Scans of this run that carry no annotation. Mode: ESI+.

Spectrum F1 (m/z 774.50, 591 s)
1) 759.381  100
2) 771.424  91
3) 760.464  77
4) 759.883  66
5) 761.394  64
6) 760.966  63
7) 770.933  61
8) 760.385  52
9) 752.454  50
10) 762.420  40
11) 133.085  38
12) 757.357  37
13) 751.950  35
14) 771.923  34
15) 759.233  32
16) 761.473  31
17) 758.233  29
18) 177.113  25

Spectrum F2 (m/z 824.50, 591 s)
1) 803.403  100
2) 803.906  63
3) 804.421  50
4) 815.456  32
5) 805.000  29
6) 814.958  28
7) 817.449  24
8) 804.486  24
9) 804.918  23
10) 805.414  23
11) 815.970  23
12) 805.495  22
13) 807.462  20
14) 817.929  19
15) 801.379  19
16) 805.276  19
17) 816.497  18
18) 813.494  17

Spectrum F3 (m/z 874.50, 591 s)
1) 869.465  100
2) 853.053  99
3) 860.007  60
4) 857.400  58
5) 866.138  55
6) 856.890  55
7) 870.046  54
8) 858.990  53
9) 868.313  52
10) 860.523  52
11) 867.320  51
12) 856.520  51
13) 871.272  49
14) 870.318  48
15) 862.508  48
16) 853.530  45
17) 850.703  45
18) 854.017  43

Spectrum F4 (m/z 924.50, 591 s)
1) 909.323  100
2) 922.052  99
3) 912.303  94
4) 912.565  94
5) 904.553  94
6) 908.824  92
7) 916.078  91
8) 921.566  81
9) 919.815  81
10) 909.568  81
11) 915.326  81
12) 917.565  79
13) 908.565  79
14) 918.535  77
15) 911.561  73
16) 902.531  73
17) 909.065  69
18) 905.314  69

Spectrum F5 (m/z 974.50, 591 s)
1) 961.935  100
2) 964.346  96
3) 956.583  82
4) 964.870  79
5) 965.107  71
6) 968.349  66
7) 965.599  64
8) 960.598  61
9) 960.358  59
10) 962.523  55
11) 964.608  54
12) 951.356  50
13) 953.576  49
14) 961.493  45
15) 963.082  45
16) 960.868  45
17) 946.997  44
18) 969.342  44

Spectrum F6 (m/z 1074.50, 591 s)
1) 1051.572  100
2) 1051.060  75
3) 1051.325  67
4) 1051.821  62
5) 1069.551  50
6) 1052.073  45
7) 1050.816  42
8) 1056.819  39
9) 1061.304  39
10) 1065.570  37
11) 1070.559  33
12) 1060.552  33
13) 1061.071  31
14) 1062.826  30
15) 1058.566  29
16) 1062.577  29
17) 1067.559  28
18) 1056.567  28

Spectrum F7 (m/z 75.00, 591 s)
1) 59.051  100
2) 69.044  31
3) 61.033  20
4) 70.064  17
5) 53.001  10
6) 58.028  9
7) 72.080  8
8) 65.039  7
9) 58.065  7
10) 73.065  6
11) 53.038  5

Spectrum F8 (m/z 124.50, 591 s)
1) 118.086  100
2) 58.065  53
3) 59.048  35
4) 59.070  27
5) 65.038  23
6) 121.028  21
7) 73.063  15
8) 122.094  15
9) 70.063  13
10) 91.052  13
11) 72.080  13
12) 109.096  12
13) 79.052  10
14) 120.078  10
15) 77.037  10
16) 116.071  9
17) 56.050  9
18) 121.081  9

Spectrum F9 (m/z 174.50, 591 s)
1) 162.110  100
2) 149.023  89
3) 130.062  68
4) 91.053  53
5) 107.046  52
6) 163.039  51
7) 146.060  48
8) 135.044  48
9) 77.039  47
10) 163.119  39
11) 105.069  36
12) 161.095  36
13) 148.075  35
14) 157.085  34
15) 69.069  32
16) 70.064  32
17) 73.064  32
18) 170.092  29

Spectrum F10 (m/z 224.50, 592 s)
1) 149.024  100
2) 205.160  81
3) 215.131  39
4) 220.183  38
5) 217.110  34
6) 159.068  33
7) 73.066  28
8) 160.993  27
9) 93.069  27
10) 206.162  25
11) 165.058  24
12) 207.160  23
13) 91.055  22
14) 188.071  20
15) 145.101  20
16) 129.073  19
17) 219.183  19
18) 77.039  18

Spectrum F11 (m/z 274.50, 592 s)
1) 149.024  100
2) 268.065  84
3) 269.073  73
4) 270.067  44
5) 227.051  43
6) 271.068  22
7) 233.094  20
8) 241.054  16
9) 229.047  15
10) 150.027  13
11) 205.083  10
12) 228.054  8
13) 251.035  7
14) 243.053  7
15) 234.101  7
16) 232.087  6
17) 242.059  4
18) 201.046  4

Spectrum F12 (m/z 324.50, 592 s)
1) 301.127  100
2) 308.058  66
3) 255.115  66
4) 286.073  52
5) 59.059  47
6) 317.113  35
7) 305.154  31
8) 198.957  29
9) 313.150  28
10) 321.132  28
11) 288.075  26
12) 133.091  25
13) 311.142  25
14) 182.985  25
15) 279.183  24
16) 309.059  23
17) 269.040  22
18) 111.118  22

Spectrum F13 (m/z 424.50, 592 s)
1) 409.189  100
2) 403.142  78
3) 149.024  54
4) 89.058  53
5) 112.892  49
6) 203.069  44
7) 405.186  44
8) 133.088  38
9) 221.085  38
10) 415.269  38
11) 147.066  38
12) 114.891  37
13) 135.116  35
14) 185.118  35
15) 341.023  34
16) 387.156  33
17) 177.119  32
18) 281.059  31

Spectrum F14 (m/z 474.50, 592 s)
1) 341.019  100
2) 133.085  65
3) 464.191  59
4) 445.121  53
5) 429.092  50
6) 89.059  48
7) 342.019  41
8) 446.119  39
9) 288.160  39
10) 463.216  35
11) 453.210  30
12) 177.110  30
13) 430.082  28
14) 459.178  28
15) 447.117  25
16) 147.066  25
17) 203.070  24
18) 221.084  23

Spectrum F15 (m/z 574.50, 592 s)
1) 560.307  100
2) 313.216  82
3) 331.225  80
4) 567.275  77
5) 565.259  68
6) 133.085  62
7) 286.074  59
8) 349.239  42
9) 295.205  41
10) 389.233  32
11) 561.313  31
12) 177.112  30
13) 507.265  29
14) 569.304  29
15) 89.059  28
16) 568.290  28
17) 367.248  28
18) 551.238  27

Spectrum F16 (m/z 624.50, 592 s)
1) 610.183  100
2) 355.070  68
3) 611.182  59
4) 619.386  45
5) 301.040  43
6) 612.186  42
7) 617.479  41
8) 613.314  41
9) 221.083  40
10) 554.182  37
11) 603.221  37
12) 620.383  33
13) 615.448  28
14) 613.190  26
15) 619.494  24
16) 203.004  24
17) 604.222  23
18) 609.417  23

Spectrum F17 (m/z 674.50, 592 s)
1) 657.345  100
2) 663.417  45
3) 664.409  28
4) 671.331  27
5) 658.345  26
6) 177.087  25
7) 659.345  20
8) 133.085  18
9) 655.335  13
10) 650.401  12
11) 669.308  12
12) 651.293  11
13) 672.405  11
14) 651.357  9
15) 355.070  9
16) 655.270  9
17) 664.882  9
18) 575.118  8

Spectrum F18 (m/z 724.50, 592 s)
1) 701.376  100
2) 702.370  48
3) 717.375  29
4) 703.375  28
5) 715.357  24
6) 699.285  23
7) 713.338  20
8) 716.937  18
9) 698.793  17
10) 716.434  16
11) 716.360  15
12) 708.419  13
13) 718.271  13
14) 699.790  12
15) 710.274  12
16) 133.088  12
17) 177.087  11
18) 711.302  10

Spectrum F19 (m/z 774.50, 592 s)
1) 759.382  100
2) 760.971  92
3) 760.467  80
4) 770.920  72
5) 759.891  68
6) 761.391  60
7) 771.431  59
8) 757.376  58
9) 751.392  53
10) 752.444  48
11) 751.947  46
12) 771.936  42
13) 762.413  38
14) 762.941  37
15) 766.398  37
16) 758.222  36
17) 133.084  33
18) 768.691  32

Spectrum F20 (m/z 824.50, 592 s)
1) 803.405  100
2) 803.901  65
3) 804.399  40
4) 805.426  40
5) 814.964  35
6) 804.477  35
7) 815.459  31
8) 804.915  30
9) 806.434  29
10) 801.395  29
11) 804.987  21
12) 815.954  20
13) 817.446  20
14) 802.410  19
15) 810.465  18
16) 812.902  17
17) 817.935  16
18) 812.730  14

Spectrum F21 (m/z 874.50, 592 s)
1) 859.485  100
2) 859.012  97
3) 853.506  97
4) 869.449  90
5) 870.452  83
6) 853.284  75
7) 872.528  73
8) 857.283  73
9) 869.927  72
10) 865.274  72
11) 853.044  71
12) 870.946  69
13) 864.271  67
14) 868.501  64
15) 859.309  63
16) 870.298  62
17) 866.316  62
18) 861.445  61

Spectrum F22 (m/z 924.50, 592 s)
1) 909.331  100
2) 904.827  92
3) 913.556  83
4) 909.556  83
5) 912.339  81
6) 909.062  78
7) 912.563  76
8) 904.553  76
9) 908.805  75
10) 917.517  72
11) 915.138  67
12) 916.331  65
13) 920.323  61
14) 908.278  57
15) 910.006  56
16) 901.551  55
17) 897.538  54
18) 918.811  51

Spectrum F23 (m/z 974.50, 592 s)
1) 960.596  100
2) 963.580  77
3) 964.607  73
4) 962.063  73
5) 968.107  70
6) 964.347  69
7) 957.343  66
8) 964.846  65
9) 960.843  65
10) 967.084  60
11) 961.344  55
12) 971.589  54
13) 957.852  50
14) 957.570  48
15) 951.564  47
16) 965.093  46
17) 956.875  46
18) 967.849  43

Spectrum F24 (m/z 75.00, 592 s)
1) 59.050  100
2) 69.042  17
3) 61.036  17
4) 53.037  10
5) 53.002  9
6) 70.065  6
7) 72.045  6
8) 55.053  5

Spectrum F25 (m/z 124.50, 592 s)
1) 118.086  100
2) 59.049  35
3) 73.064  35
4) 58.066  24
5) 72.079  17
6) 121.028  15
7) 91.055  13
8) 93.060  12
9) 122.096  12
10) 79.054  11
11) 59.072  11
12) 119.088  10
13) 107.068  10
14) 70.066  10
15) 100.071  9
16) 94.042  9
17) 108.083  9
18) 84.043  8

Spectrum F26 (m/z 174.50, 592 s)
1) 162.113  100
2) 149.022  64
3) 163.038  59
4) 135.044  45
5) 146.059  43
6) 118.083  32
7) 130.066  32
8) 170.097  32
9) 121.028  31
10) 158.097  30
11) 157.095  28
12) 117.062  28
13) 91.053  27
14) 156.080  27
15) 107.083  25
16) 103.038  24
17) 135.091  24
18) 133.098  24

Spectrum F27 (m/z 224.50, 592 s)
1) 149.024  100
2) 205.160  89
3) 215.132  49
4) 159.067  37
5) 73.065  34
6) 217.109  33
7) 160.993  33
8) 165.057  31
9) 220.184  28
10) 177.056  27
11) 207.167  25
12) 93.071  22
13) 219.178  22
14) 188.074  21
15) 91.054  21
16) 145.100  21
17) 171.100  19
18) 177.129  18

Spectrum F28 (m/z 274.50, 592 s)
1) 149.022  100
2) 268.062  97
3) 269.069  74
4) 270.063  49
5) 227.048  46
6) 271.065  26
7) 233.093  21
8) 241.052  18
9) 229.046  16
10) 150.026  13
11) 205.081  12
12) 234.100  9
13) 228.051  9
14) 242.055  7
15) 243.049  7
16) 232.088  7
17) 206.082  6
18) 255.068  5

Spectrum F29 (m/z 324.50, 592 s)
1) 301.119  100
2) 255.110  82
3) 308.057  20
4) 256.114  17
5) 302.120  16
6) 227.118  15
7) 59.059  14
8) 283.108  13
9) 313.215  12
10) 112.895  11
11) 309.132  11
12) 317.111  10
13) 268.067  10
14) 311.125  10
15) 286.073  10
16) 309.197  9
17) 212.102  9
18) 174.992  9

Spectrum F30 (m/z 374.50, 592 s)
1) 371.101  100
2) 149.022  83
3) 355.069  66
4) 355.125  37
5) 201.111  32
6) 266.997  29
7) 359.197  22
8) 356.063  22
9) 351.159  22
10) 133.085  21
11) 369.159  21
12) 357.076  19
13) 281.050  18
14) 365.157  17
15) 148.076  16
16) 101.062  16
17) 323.099  15
18) 301.113  15

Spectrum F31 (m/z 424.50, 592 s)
1) 409.183  100
2) 403.142  92
3) 415.248  76
4) 207.035  75
5) 419.207  74
6) 413.232  73
7) 409.054  73
8) 411.157  70
9) 133.086  67
10) 221.085  65
11) 385.151  63
12) 410.190  62
13) 413.269  60
14) 112.895  59
15) 177.114  59
16) 195.116  56
17) 149.028  53
18) 421.245  51

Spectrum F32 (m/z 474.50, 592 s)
1) 341.020  100
2) 445.121  80
3) 464.189  63
4) 429.090  55
5) 446.126  41
6) 465.206  39
7) 133.087  38
8) 288.164  38
9) 221.085  35
10) 89.060  34
11) 342.023  31
12) 203.070  29
13) 147.065  27
14) 447.121  26
15) 459.284  24
16) 455.222  23
17) 177.113  22
18) 369.122  21

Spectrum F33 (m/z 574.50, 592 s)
1) 565.261  100
2) 560.309  97
3) 331.227  93
4) 567.273  87
5) 313.217  65
6) 133.085  59
7) 286.076  41
8) 295.205  41
9) 569.295  40
10) 551.260  38
11) 349.238  38
12) 568.278  35
13) 389.231  33
14) 177.110  31
15) 566.270  29
16) 553.269  29
17) 221.082  26
18) 89.059  25

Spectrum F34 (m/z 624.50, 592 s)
1) 610.183  100
2) 355.070  80
3) 611.180  70
4) 617.466  59
5) 612.176  58
6) 301.035  54
7) 613.323  51
8) 619.390  48
9) 603.217  43
10) 221.082  42
11) 620.391  40
12) 611.278  35
13) 619.485  33
14) 613.180  31
15) 202.999  31
16) 615.441  29
17) 609.289  27
18) 315.056  25

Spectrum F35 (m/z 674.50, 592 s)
1) 657.347  100
2) 663.421  69
3) 671.323  41
4) 664.415  36
5) 658.351  33
6) 177.098  24
7) 133.085  23
8) 659.353  23
9) 669.318  17
10) 651.287  16
11) 429.083  15
12) 655.311  14
13) 655.369  12
14) 653.405  12
15) 672.396  12
16) 355.068  11
17) 301.040  11
18) 666.399  11

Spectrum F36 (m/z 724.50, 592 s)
1) 701.374  100
2) 702.375  45
3) 703.379  23
4) 715.351  22
5) 177.088  17
6) 718.384  13
7) 698.785  13
8) 699.282  12
9) 699.778  12
10) 716.443  12
11) 716.939  12
12) 710.285  11
13) 711.297  11
14) 717.368  10
15) 716.356  10
16) 713.343  10
17) 708.434  9
18) 133.085  9

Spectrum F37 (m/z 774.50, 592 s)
1) 760.445  100
2) 759.377  83
3) 761.407  51
4) 771.436  51
5) 770.933  43
6) 760.960  38
7) 762.404  36
8) 757.367  35
9) 751.919  33
10) 759.880  30
11) 752.458  29
12) 771.935  27
13) 133.084  26
14) 762.928  25
15) 760.209  23
16) 759.240  20
17) 758.226  20
18) 752.822  19

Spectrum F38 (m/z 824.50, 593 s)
1) 803.400  100
2) 814.951  68
3) 803.908  59
4) 804.409  51
5) 804.491  41
6) 805.429  36
7) 806.428  36
8) 815.459  31
9) 801.406  30
10) 804.986  28
11) 817.433  27
12) 816.488  24
13) 818.429  22
14) 796.491  22
15) 804.912  21
16) 815.893  19
17) 808.274  18
18) 809.484  17

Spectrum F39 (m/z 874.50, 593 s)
1) 869.949  100
2) 869.443  95
3) 858.995  83
4) 852.433  72
5) 859.479  68
6) 863.346  66
7) 857.394  61
8) 851.504  61
9) 860.034  60
10) 853.045  60
11) 870.316  59
12) 851.900  57
13) 862.513  52
14) 853.276  52
15) 861.468  52
16) 871.457  51
17) 857.318  50
18) 872.297  49

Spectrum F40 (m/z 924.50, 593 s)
1) 912.310  100
2) 905.343  94
3) 913.055  90
4) 909.077  90
5) 915.561  80
6) 904.845  80
7) 922.339  77
8) 919.553  75
9) 901.328  74
10) 908.572  73
11) 905.575  73
12) 898.815  71
13) 921.551  68
14) 912.558  68
15) 908.819  66
16) 913.855  64
17) 908.298  63
18) 918.552  58

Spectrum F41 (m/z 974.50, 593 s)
1) 964.347  100
2) 965.377  88
3) 969.829  83
4) 957.571  78
5) 947.078  72
6) 963.591  70
7) 967.800  69
8) 960.098  68
9) 965.106  67
10) 963.343  63
11) 972.365  62
12) 964.094  60
13) 961.100  60
14) 933.335  59
15) 971.594  59
16) 968.349  58
17) 971.352  57
18) 964.599  57

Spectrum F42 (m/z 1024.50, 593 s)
1) 1020.117  100
2) 1021.546  90
3) 1022.549  74
4) 1019.557  62
5) 984.786  57
6) 980.789  56
7) 995.846  53
8) 1019.345  52

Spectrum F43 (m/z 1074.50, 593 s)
1) 1051.818  100
2) 1051.320  91
3) 1051.571  88
4) 1051.068  71
5) 1065.544  50
6) 1060.314  50
7) 1052.080  45
8) 1066.552  43
9) 1070.813  42
10) 1052.326  40
11) 1069.553  40
12) 1055.818  40
13) 1050.810  40
14) 1059.556  39
15) 1061.063  39
16) 1061.326  39
17) 1053.399  38
18) 1056.057  38

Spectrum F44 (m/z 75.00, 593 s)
1) 59.049  100
2) 69.042  23
3) 61.034  13
4) 53.000  13
5) 70.064  7
6) 53.038  7
7) 60.054  7
8) 60.081  6
9) 72.080  6
10) 65.034  5
11) 58.028  4

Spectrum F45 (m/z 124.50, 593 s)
1) 118.085  100
2) 58.065  60
3) 59.049  22
4) 65.040  21
5) 59.072  20
6) 77.039  17
7) 72.079  17
8) 70.063  17
9) 122.094  16
10) 108.080  15
11) 91.056  15
12) 73.065  15
13) 116.069  12
14) 121.031  12
15) 55.054  11
16) 61.032  10
17) 107.070  9
18) 79.055  8

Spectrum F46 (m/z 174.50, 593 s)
1) 162.114  100
2) 149.021  88
3) 146.062  54
4) 135.044  53
5) 107.081  40
6) 133.067  39
7) 163.040  38
8) 84.082  36
9) 77.040  31
10) 135.098  31
11) 130.065  31
12) 93.066  28
13) 105.028  28
14) 139.112  27
15) 105.070  27
16) 136.108  27
17) 115.056  26
18) 118.086  26

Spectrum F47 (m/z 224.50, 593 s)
1) 205.158  100
2) 149.022  79
3) 220.182  49
4) 73.065  43
5) 159.065  38
6) 79.054  38
7) 215.130  35
8) 165.058  34
9) 160.992  29
10) 177.055  28
11) 219.177  28
12) 145.100  28
13) 129.070  27
14) 77.038  27
15) 207.175  26
16) 91.054  25
17) 206.160  24
18) 93.069  23

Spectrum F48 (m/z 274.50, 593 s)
1) 149.022  100
2) 268.062  70
3) 269.070  60
4) 227.049  40
5) 270.062  40
6) 271.066  23
7) 233.093  21
8) 241.051  17
9) 229.044  16
10) 150.024  11
11) 205.083  10
12) 228.051  9
13) 234.096  7
14) 255.110  6
15) 232.085  6
16) 192.080  5
17) 243.051  5
18) 242.057  5

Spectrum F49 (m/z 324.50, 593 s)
1) 255.114  100
2) 301.118  96
3) 302.120  26
4) 256.114  20
5) 227.118  17
6) 283.108  13
7) 112.894  10
8) 227.086  10
9) 212.097  9
10) 59.059  9
11) 269.056  9
12) 240.091  8
13) 308.052  7
14) 210.091  7
15) 317.156  7
16) 286.073  7
17) 303.124  6
18) 241.101  6

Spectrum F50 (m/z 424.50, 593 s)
1) 409.061  100
2) 417.190  72
3) 421.203  67
4) 409.191  51
5) 221.084  42
6) 295.104  41
7) 185.122  40
8) 405.224  39
9) 133.090  38
10) 415.261  37
11) 377.038  36
12) 207.035  36
13) 411.144  35
14) 413.218  35
15) 397.253  34
16) 411.205  34
17) 403.145  33
18) 401.130  33

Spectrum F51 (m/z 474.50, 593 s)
1) 341.018  100
2) 445.121  72
3) 429.094  55
4) 133.087  44
5) 464.195  44
6) 89.060  34
7) 342.016  31
8) 147.065  31
9) 288.159  30
10) 221.083  26
11) 465.200  25
12) 447.118  25
13) 430.095  24
14) 458.293  22
15) 369.120  22
16) 295.099  21
17) 446.122  20
18) 466.215  20

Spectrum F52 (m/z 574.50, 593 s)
1) 331.230  100
2) 567.277  96
3) 560.318  94
4) 565.266  91
5) 313.218  88
6) 133.085  71
7) 286.076  66
8) 349.239  54
9) 551.325  51
10) 569.297  39
11) 177.111  37
12) 568.285  36
13) 566.254  33
14) 389.230  30
15) 295.210  30
16) 89.060  30
17) 551.245  29
18) 561.302  28

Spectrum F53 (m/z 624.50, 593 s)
1) 610.184  100
2) 611.188  68
3) 355.074  54
4) 612.182  51
5) 619.387  45
6) 221.084  41
7) 613.318  40
8) 301.042  32
9) 620.395  28
10) 315.054  26
11) 617.469  26
12) 613.184  26
13) 615.452  25
14) 203.003  23
15) 603.224  23
16) 554.193  23
17) 601.260  22
18) 217.019  21

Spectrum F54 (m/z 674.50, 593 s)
1) 657.347  100
2) 663.416  74
3) 658.344  41
4) 671.322  36
5) 664.416  34
6) 655.307  29
7) 133.087  21
8) 669.318  21
9) 659.346  16
10) 652.308  16
11) 656.340  16
12) 355.125  16
13) 355.062  15
14) 672.337  13
15) 429.087  13
16) 651.389  13
17) 301.043  13
18) 655.377  13

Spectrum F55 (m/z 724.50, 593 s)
1) 701.375  100
2) 702.377  28
3) 715.351  17
4) 703.375  16
5) 698.789  14
6) 708.425  12
7) 699.281  12
8) 177.089  11
9) 707.924  11
10) 717.371  10
11) 699.779  10
12) 716.940  10
13) 716.435  9
14) 713.326  8
15) 717.767  7
16) 718.388  7
17) 133.084  7
18) 707.453  7

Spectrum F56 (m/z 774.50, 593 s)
1) 759.373  100
2) 760.454  96
3) 761.423  87
4) 760.961  75
5) 758.224  57
6) 770.934  54
7) 759.875  53
8) 762.409  52
9) 771.425  49
10) 751.944  45
11) 759.222  44
12) 752.460  39
13) 769.350  34
14) 757.364  33
15) 763.408  32
16) 760.388  31
17) 761.220  27
18) 133.084  27

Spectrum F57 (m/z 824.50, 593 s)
1) 804.491  100
2) 803.402  64
3) 803.904  55
4) 804.992  53
5) 814.952  52
6) 815.465  43
7) 817.439  28
8) 805.422  26
9) 817.941  22
10) 804.920  21
11) 805.493  20
12) 796.476  19
13) 795.990  19
14) 815.964  19
15) 807.438  19
16) 801.379  19
17) 816.475  18
18) 806.437  17

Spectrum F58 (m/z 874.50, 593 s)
1) 869.451  100
2) 858.981  83
3) 870.442  74
4) 870.011  70
5) 872.553  70
6) 859.481  68
7) 853.281  68
8) 858.300  65
9) 859.269  65
10) 869.935  63
11) 868.762  63
12) 869.520  62
13) 868.522  62
14) 862.536  59
15) 854.453  58
16) 870.541  57
17) 857.288  56
18) 853.517  56

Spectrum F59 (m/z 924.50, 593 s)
1) 908.544  100
2) 901.531  100
3) 903.302  90
4) 912.554  86
5) 907.566  86
6) 908.301  86
7) 913.574  75
8) 922.354  72
9) 912.303  70
10) 905.580  70
11) 904.421  68
12) 918.555  67
13) 917.374  65
14) 900.313  62
15) 909.048  61
16) 902.807  61
17) 916.539  60
18) 910.989  58

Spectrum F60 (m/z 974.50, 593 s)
1) 964.352  100
2) 970.589  95
3) 960.593  93
4) 964.850  86
5) 968.338  85
6) 968.102  83
7) 959.843  83
8) 964.611  77
9) 953.345  70
10) 969.848  67
11) 965.591  63
12) 954.561  63
13) 962.352  61
14) 960.346  61
15) 972.352  60
16) 956.828  59
17) 965.084  55
18) 965.359  55

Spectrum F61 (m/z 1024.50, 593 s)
1) 1021.530  100
2) 1019.314  95
3) 1019.882  84
4) 1009.594  82
5) 1012.842  75
6) 1018.090  74
7) 1020.115  70
8) 1008.063  70
9) 1016.375  69
10) 1019.595  69

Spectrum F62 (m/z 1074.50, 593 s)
1) 1051.323  100
2) 1051.576  90
3) 1051.828  54
4) 1065.557  54
5) 1052.332  50
6) 1052.084  49
7) 1051.074  49
8) 1069.573  48
9) 1061.330  48
10) 1066.577  48
11) 1059.813  47
12) 1054.065  46
13) 1054.568  45
14) 1055.077  45
15) 1054.318  43
16) 1061.561  43
17) 1060.818  41
18) 1060.306  40

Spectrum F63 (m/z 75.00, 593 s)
1) 59.049  100
2) 61.032  33
3) 69.042  16
4) 70.062  10
5) 53.001  8
6) 60.043  8
7) 58.026  7
8) 60.081  6
9) 73.061  5
10) 71.067  5
11) 72.081  5
12) 53.038  4

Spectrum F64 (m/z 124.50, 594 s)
1) 118.087  100
2) 58.066  39
3) 73.065  28
4) 59.050  26
5) 114.093  17
6) 121.031  17
7) 65.040  14
8) 119.088  11
9) 70.065  11
10) 81.069  10
11) 72.083  10
12) 59.071  9
13) 84.046  8
14) 69.070  8
15) 96.077  8
16) 97.092  8
17) 108.082  8
18) 122.098  8

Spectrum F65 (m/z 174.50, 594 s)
1) 149.023  100
2) 162.111  97
3) 135.043  50
4) 118.086  42
5) 91.053  34
6) 170.093  33
7) 163.040  32
8) 143.117  32
9) 146.058  32
10) 73.063  31
11) 163.119  31
12) 107.048  28
13) 84.957  25
14) 93.064  25
15) 70.063  25
16) 120.079  24
17) 148.074  23
18) 156.077  23

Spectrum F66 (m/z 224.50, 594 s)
1) 205.157  100
2) 149.022  89
3) 215.127  58
4) 217.103  33
5) 207.164  33
6) 165.053  32
7) 73.063  31
8) 159.066  30
9) 220.176  28
10) 206.083  28
11) 206.163  24
12) 141.002  21
13) 160.990  21
14) 188.069  19
15) 173.087  19
16) 221.189  19
17) 133.099  18
18) 218.107  18

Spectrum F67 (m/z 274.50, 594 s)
1) 149.023  100
2) 268.064  68
3) 269.069  50
4) 270.065  36
5) 227.050  28
6) 271.068  16
7) 233.095  15
8) 229.046  14
9) 150.025  10
10) 205.083  9
11) 241.053  8
12) 255.115  8
13) 228.051  6
14) 232.089  6
15) 255.068  5
16) 234.100  5
17) 243.050  4

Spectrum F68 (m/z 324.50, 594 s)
1) 255.117  100
2) 301.122  95
3) 256.118  23
4) 302.126  19
5) 227.121  16
6) 227.089  13
7) 283.113  12
8) 240.093  12
9) 212.098  11
10) 241.102  11
11) 211.088  9
12) 268.067  8
13) 303.117  8
14) 59.061  8
15) 238.085  7
16) 210.092  7
17) 257.131  6
18) 213.105  6

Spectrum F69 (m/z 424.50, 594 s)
1) 409.056  100
2) 409.179  67
3) 403.136  58
4) 405.211  42
5) 377.107  41
6) 221.082  40
7) 185.119  39
8) 385.155  37
9) 416.294  34
10) 295.102  31
11) 411.137  31
12) 421.220  30
13) 421.168  29
14) 413.148  28
15) 133.084  27
16) 407.184  27
17) 405.148  27
18) 415.249  26

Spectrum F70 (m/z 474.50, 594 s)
1) 341.018  100
2) 429.089  92
3) 445.122  64
4) 464.193  47
5) 133.085  46
6) 288.159  37
7) 221.085  35
8) 446.129  35
9) 342.016  33
10) 89.059  32
11) 369.120  31
12) 451.176  29
13) 177.112  28
14) 447.115  27
15) 430.086  27
16) 455.226  26
17) 471.205  25
18) 459.277  24

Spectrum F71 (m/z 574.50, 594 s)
1) 567.277  100
2) 560.314  99
3) 331.231  90
4) 133.087  86
5) 313.218  79
6) 565.267  77
7) 349.235  59
8) 295.206  58
9) 561.321  49
10) 177.115  45
11) 286.075  44
12) 389.232  39
13) 89.060  39
14) 569.296  38
15) 563.268  36
16) 564.372  31
17) 367.251  30
18) 235.097  30

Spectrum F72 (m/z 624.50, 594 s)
1) 610.188  100
2) 355.071  69
3) 611.187  45
4) 613.327  44
5) 221.084  42
6) 619.399  37
7) 301.038  37
8) 612.187  31
9) 603.226  29
10) 315.058  28
11) 217.020  27
12) 356.073  27
13) 620.391  25
14) 603.358  25
15) 554.197  24
16) 619.489  24
17) 613.182  22
18) 611.311  22

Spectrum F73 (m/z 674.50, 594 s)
1) 657.349  100
2) 663.414  62
3) 671.320  45
4) 658.350  26
5) 664.416  23
6) 133.085  22
7) 669.328  21
8) 177.098  21
9) 652.403  19
10) 301.038  16
11) 575.119  16
12) 355.128  16
13) 655.283  15
14) 654.264  15
15) 665.408  15
16) 589.121  14
17) 672.329  14
18) 655.353  13

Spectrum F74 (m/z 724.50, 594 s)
1) 701.376  100
2) 702.380  36
3) 703.365  22
4) 715.345  20
5) 699.284  19
6) 707.446  16
7) 177.087  13
8) 718.269  12
9) 713.343  12
10) 699.783  12
11) 133.084  10
12) 717.371  10
13) 716.945  9
14) 708.454  9
15) 698.792  9
16) 721.428  9
17) 371.102  8
18) 720.300  7

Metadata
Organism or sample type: Homo sapiens
Mass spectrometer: TripleTOF 5600+
Method: SWATH positive mode
Clinical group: NASH with hepatocellular carcinoma
Material: serum
Dataset: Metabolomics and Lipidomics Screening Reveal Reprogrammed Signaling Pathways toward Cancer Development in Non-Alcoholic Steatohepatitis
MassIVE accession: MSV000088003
